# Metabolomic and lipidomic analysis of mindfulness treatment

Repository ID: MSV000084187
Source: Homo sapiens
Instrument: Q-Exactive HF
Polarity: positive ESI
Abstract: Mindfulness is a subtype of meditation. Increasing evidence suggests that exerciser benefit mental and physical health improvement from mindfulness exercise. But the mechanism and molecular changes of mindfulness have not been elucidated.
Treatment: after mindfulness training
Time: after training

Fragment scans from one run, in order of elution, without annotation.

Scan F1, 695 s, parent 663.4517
<MZ>57.0704 327.0771 383.1394 439.2019 495.2643 551.3269 607.3890 663.4520</MZ>
<height>15 47 44 60 100 31 40 33</height>

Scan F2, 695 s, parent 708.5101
<MZ>57.0704 184.0719 186.0775 192.9810 239.0917 240.7643 327.0779 383.1385 439.2014 495.1925 495.2654 551.3287 607.3865 663.4517</MZ>
<height>8 6 4 4 4 4 18 48 56 5 100 43 26 93</height>

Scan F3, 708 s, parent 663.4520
<MZ>57.0705 327.0763 383.1395 439.2027 495.2644 551.3251 607.3896 663.4503</MZ>
<height>10 37 43 55 100 21 31 31</height>

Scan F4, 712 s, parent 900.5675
<MZ>70.9739 71.0738 86.0967 146.9813 304.0424 419.4040 627.5318 649.5179 723.7692 827.0779 832.5798</MZ>
<height>4 6 45 75 6 6 6 43 6 6 100</height>

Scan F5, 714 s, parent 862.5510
<MZ>86.0967 124.9995 146.9813 184.0727 611.4973 794.5670</MZ>
<height>28 9 30 100 13 30</height>

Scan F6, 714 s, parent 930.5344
<MZ>86.0968 146.9815 270.8191 589.5159 611.4968 794.5651</MZ>
<height>31 81 5 11 27 100</height>

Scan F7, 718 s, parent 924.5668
<MZ>67.0549 71.0735 79.0549 81.0704 86.0968 91.0547 95.0857 146.9814 651.5340 673.5145 797.5071 856.5806</MZ>
<height>3 3 4 3 29 3 4 48 8 52 10 100</height>

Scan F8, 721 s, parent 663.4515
<MZ>57.0705 327.0772 383.1403 439.2012 495.2646 551.3280 607.3896 663.4582</MZ>
<height>15 43 45 56 100 29 44 41</height>

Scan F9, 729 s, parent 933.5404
<MZ>124.9368 207.2252 268.9803 286.9894 304.9977 788.0392 933.5387</MZ>
<height>3 20 3 100 5 4 41</height>

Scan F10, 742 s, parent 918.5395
<MZ>71.0734 71.0859 81.0702 83.0859 85.1014 86.0968 95.0856 109.1011 146.9814 577.5184 599.4998 723.4928 782.5656 918.5365</MZ>
<height>4 3 4 4 4 26 5 3 73 16 26 9 100 3</height>

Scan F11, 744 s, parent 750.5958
<MZ>79.0548 86.0968 125.0000 184.0728 359.2556 392.2902 750.6015</MZ>
<height>3 19 8 100 7 4 12</height>

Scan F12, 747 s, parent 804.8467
<MZ>60.0813 86.0968 104.1070 124.9997 184.0729</MZ>
<height>3 26 3 10 100</height>

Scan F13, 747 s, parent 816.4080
<MZ>62.9785 86.0968 122.9454 127.0039 146.9813 184.0729 185.0757 186.0775 187.0798 374.7152 633.5327</MZ>
<height>3 25 3 4 5 100 18 16 5 3 6</height>

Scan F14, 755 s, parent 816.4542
<MZ>86.0971 87.0999 124.9994 184.0731 185.0760 186.0769 187.0793 494.1642 634.9031 714.1911</MZ>
<height>22 4 5 100 24 13 5 3 3 3</height>

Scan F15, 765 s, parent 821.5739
<MZ>60.0814 71.0735 86.0968 124.9997 146.9814 184.0728 185.0763 570.5208 694.5143 753.5859</MZ>
<height>4 4 30 10 10 100 15 17 6 22</height>

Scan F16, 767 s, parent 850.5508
<MZ>60.0813 71.0734 86.0967 124.9994 146.9815 184.0728 201.9978 577.5146 599.5000 686.5408 782.5646</MZ>
<height>5 4 53 7 45 100 4 8 13 4 44</height>

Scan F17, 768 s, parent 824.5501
<MZ>86.0968 125.0001 162.9555 184.0729 198.0887 765.4786 824.5497</MZ>
<height>37 10 12 100 8 8 22</height>

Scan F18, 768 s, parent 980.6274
<MZ>86.0968 124.9995 184.0728 786.5995</MZ>
<height>21 4 100 28</height>

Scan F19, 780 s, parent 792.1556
<MZ>86.0969 87.1000 124.9999 127.0044 184.0730 185.0763 186.0775 187.0801 188.0815</MZ>
<height>31 14 13 3 100 50 64 20 8</height>

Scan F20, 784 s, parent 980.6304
<MZ>86.0968 124.9999 184.0729 786.5982</MZ>
<height>16 7 100 34</height>

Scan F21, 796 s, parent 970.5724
<MZ>86.0968 95.0859 146.9814 491.2517 629.5505 651.5311 775.5219 834.5974</MZ>
<height>35 4 69 4 14 38 10 100</height>

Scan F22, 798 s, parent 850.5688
<MZ>71.0734 86.0968 124.9997 162.9554 184.0728 185.0761 791.4867</MZ>
<height>3 28 10 5 100 5 5</height>

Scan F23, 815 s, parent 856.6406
<MZ>86.0968 124.9998 184.0730 856.6415</MZ>
<height>17 8 100 11</height>

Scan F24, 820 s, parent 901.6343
<MZ>86.0968 124.9998 184.0729 185.0763 650.5828 833.6486</MZ>
<height>20 10 100 10 12 11</height>

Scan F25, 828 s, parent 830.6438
<MZ>86.0967 124.9994 184.0728 185.0760 385.2716 830.6469</MZ>
<height>12 6 63 9 2 100</height>

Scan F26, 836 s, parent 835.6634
<MZ>67.9235 71.0733 71.0858 83.0854 86.0969 124.9996 146.9815 184.0728 236.1906 652.5986 760.0081 776.5868 835.6612</MZ>
<height>4 7 3 4 59 4 57 100 4 57 5 19 94</height>

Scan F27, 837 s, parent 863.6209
<MZ>71.0735 86.0968 124.9997 146.9814 184.0729 185.0764 612.5674 736.5588 795.6331</MZ>
<height>7 59 9 36 84 10 97 21 100</height>

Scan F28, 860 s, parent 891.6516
<MZ>71.0730 86.0968 146.9814 184.0728 206.2288 600.6017 640.5988 764.5911 823.6644</MZ>
<height>3 39 31 16 4 4 99 21 100</height>

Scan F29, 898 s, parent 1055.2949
<MZ>73.0473 91.0577 149.0444 167.0551 221.0843 225.0421 239.0943 285.0081 299.0610 300.0611 355.0688 356.0700 359.0271 429.0876</MZ>
<height>69 95 47 56 38 59 64 41 100 37 97 47 29 25</height>

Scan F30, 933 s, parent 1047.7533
<MZ>86.0968 116.9679 124.9998 184.0728 195.0356</MZ>
<height>10 67 7 70 100</height>

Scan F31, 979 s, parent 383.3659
<MZ>81.0703 83.0860 95.0858 107.0856 109.1013 121.1011 123.1167 133.1010 135.1165 147.1164 149.1322 161.1321 175.1477 383.3704</MZ>
<height>30 10 25 12 23 11 11 10 22 30 13 29 13 100</height>

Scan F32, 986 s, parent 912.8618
<MZ>67.0547 79.0546 81.0701 82.0657 93.0701 95.0856 262.2522 264.2678 278.2845 392.3906 612.6081 614.6228 632.6262 894.8615</MZ>
<height>4 4 5 11 5 4 41 100 6 7 12 16 3 31</height>

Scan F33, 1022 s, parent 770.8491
<MZ>53.9448 54.9214 87.9189 90.9770 158.9636 226.9508 362.9249 430.9099 542.9042 703.3716</MZ>
<height>6 5 6 100 64 88 26 25 6 7</height>

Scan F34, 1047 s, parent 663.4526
<MZ>57.0704 71.9818 238.9417 323.1571 327.0774 383.1377 439.2030 495.2647 551.3281 607.3903 663.4507</MZ>
<height>17 3 3 6 44 39 60 100 27 43 31</height>

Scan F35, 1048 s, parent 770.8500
<MZ>61.0456 74.9572 76.9526 90.9769 158.9635 184.0722 226.9513 362.9253 430.9125</MZ>
<height>5 5 5 74 60 8 100 21 25</height>

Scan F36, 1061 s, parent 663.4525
<MZ>57.0704 79.0276 93.0649 95.0859 214.2477 327.0771 383.1401 439.2021 458.9065 495.2649 551.3266 607.3909 663.4560</MZ>
<height>20 3 4 3 3 45 44 55 3 100 31 48 31</height>

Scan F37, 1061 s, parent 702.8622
<MZ>90.9769 158.9635 226.9509 294.9401 362.9267 430.9118</MZ>
<height>68 56 100 3 35 31</height>

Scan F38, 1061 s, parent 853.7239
<MZ>71.0861 81.0701 85.1012 95.0855 107.1108 109.1015 176.1962 267.2137 419.8003 552.5105 579.5339 580.5351 615.2263 853.7209</MZ>
<height>7 6 6 11 6 8 5 5 6 7 8 12 5 100</height>

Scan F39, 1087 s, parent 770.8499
<MZ>90.9771 107.9069 158.9637 167.1984 226.9511 362.9265 430.9120 498.8964 683.7053</MZ>
<height>100 6 60 6 93 37 34 9 6</height>

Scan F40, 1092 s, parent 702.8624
<MZ>89.0602 90.9769 158.9635 202.9759 226.9506 294.9366 362.9241 430.9154 440.6599 498.9008</MZ>
<height>3 95 75 3 100 4 30 37 3 4</height>

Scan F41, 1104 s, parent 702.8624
<MZ>90.9770 158.9637 226.9510 294.9374 362.9246 430.9122</MZ>
<height>69 49 100 4 34 29</height>

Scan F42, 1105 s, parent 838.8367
<MZ>90.9769 126.1452 158.9638 226.9510 294.9396 308.0892 362.9249 430.9117 498.8994 565.5190 571.5139</MZ>
<height>71 6 67 100 8 5 23 34 12 7 7</height>

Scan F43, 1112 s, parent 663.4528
<MZ>57.0705 65.0304 81.1075 323.1598 327.0787 383.1398 439.2022 495.2650 551.3248 607.3880 663.4492</MZ>
<height>15 3 4 7 39 37 49 100 27 36 42</height>

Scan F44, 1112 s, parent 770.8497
<MZ>72.9057 90.9770 122.9323 125.8869 154.8179 158.9640 159.8948 226.9510 362.9260 430.9123 710.6397 756.8089</MZ>
<height>4 67 4 5 4 45 4 100 26 36 5 4</height>

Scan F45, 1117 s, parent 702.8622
<MZ>90.9770 158.9637 226.9507 294.9374 362.9243 430.9114</MZ>
<height>84 65 100 4 34 36</height>

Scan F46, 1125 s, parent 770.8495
<MZ>90.9770 158.9637 226.9506 268.7956 294.9420 362.9228 430.9110 498.8972 569.8474</MZ>
<height>76 58 100 5 7 29 37 9 6</height>

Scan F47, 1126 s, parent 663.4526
<MZ>57.0705 101.8959 110.1006 323.1608 327.0768 383.1396 439.2017 495.2651 551.3240 607.3893 663.4573</MZ>
<height>9 4 4 5 51 41 52 100 28 41 30</height>

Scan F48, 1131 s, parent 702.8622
<MZ>90.9770 158.9639 226.9508 294.9395 362.9254 430.9128</MZ>
<height>73 57 100 5 39 35</height>

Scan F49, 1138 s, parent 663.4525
<MZ>57.0705 219.8244 221.9309 273.1028 310.3661 327.0759 383.1384 439.2020 495.2643 551.2352 551.3234 607.3887 663.4475</MZ>
<height>16 4 4 4 4 37 41 46 100 4 28 43 37</height>

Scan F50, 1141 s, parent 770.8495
<MZ>55.0541 72.9799 90.9768 92.9475 139.1828 158.9633 226.9510 362.9238 430.9161 481.0762</MZ>
<height>4 3 80 4 4 47 100 26 30 4</height>

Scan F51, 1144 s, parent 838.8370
<MZ>90.9770 148.9506 158.9637 167.0516 226.9508 353.3727 362.9242 399.0064 430.9118 566.8829 608.2448</MZ>
<height>58 4 46 4 100 5 18 4 27 5 5</height>

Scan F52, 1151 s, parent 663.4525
<MZ>57.0704 125.0236 323.1562 327.0764 341.7000 383.1411 439.2025 491.7645 495.2638 551.3291 592.5321 607.3877 637.8875 663.4504</MZ>
<height>17 4 15 48 5 55 60 4 100 34 4 37 5 47</height>

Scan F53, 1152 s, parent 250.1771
<MZ>110.9883 164.8073 215.0521 250.1770</MZ>
<height>5 5 5 100</height>

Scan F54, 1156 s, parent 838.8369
<MZ>90.9771 158.9634 217.8102 226.9508 362.9255 430.9099 498.9001 566.8876</MZ>
<height>56 51 4 100 8 19 7 5</height>

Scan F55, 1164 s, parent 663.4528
<MZ>57.0706 177.7823 327.0778 383.1380 437.0785 439.2017 495.2646 551.3269 607.3871 663.4560</MZ>
<height>7 4 41 35 3 48 100 20 44 32</height>

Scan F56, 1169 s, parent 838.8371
<MZ>78.9537 90.9769 147.9280 158.9637 226.9507 362.9230 430.9137 498.8999 566.8922</MZ>
<height>5 55 4 45 100 18 35 8 6</height>

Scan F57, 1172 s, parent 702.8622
<MZ>90.9770 158.9637 226.9508 294.9393 362.9258 430.9122 498.8958</MZ>
<height>75 62 100 4 31 32 3</height>

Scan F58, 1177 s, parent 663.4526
<MZ>56.9684 57.0707 74.9594 115.0544 251.0471 327.0761 383.1391 439.2022 459.1321 495.2641 551.3273 554.6067 607.3912 663.4501</MZ>
<height>4 17 4 4 7 46 42 60 5 100 27 4 34 42</height>

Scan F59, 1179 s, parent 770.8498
<MZ>90.9770 123.1286 158.9637 208.8948 226.9512 362.9245 430.9174 498.9006</MZ>
<height>94 4 66 24 100 32 34 7</height>

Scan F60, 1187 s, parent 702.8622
<MZ>90.9770 158.9639 226.9511 294.9380 362.9259 430.9125</MZ>
<height>79 60 100 4 29 34</height>
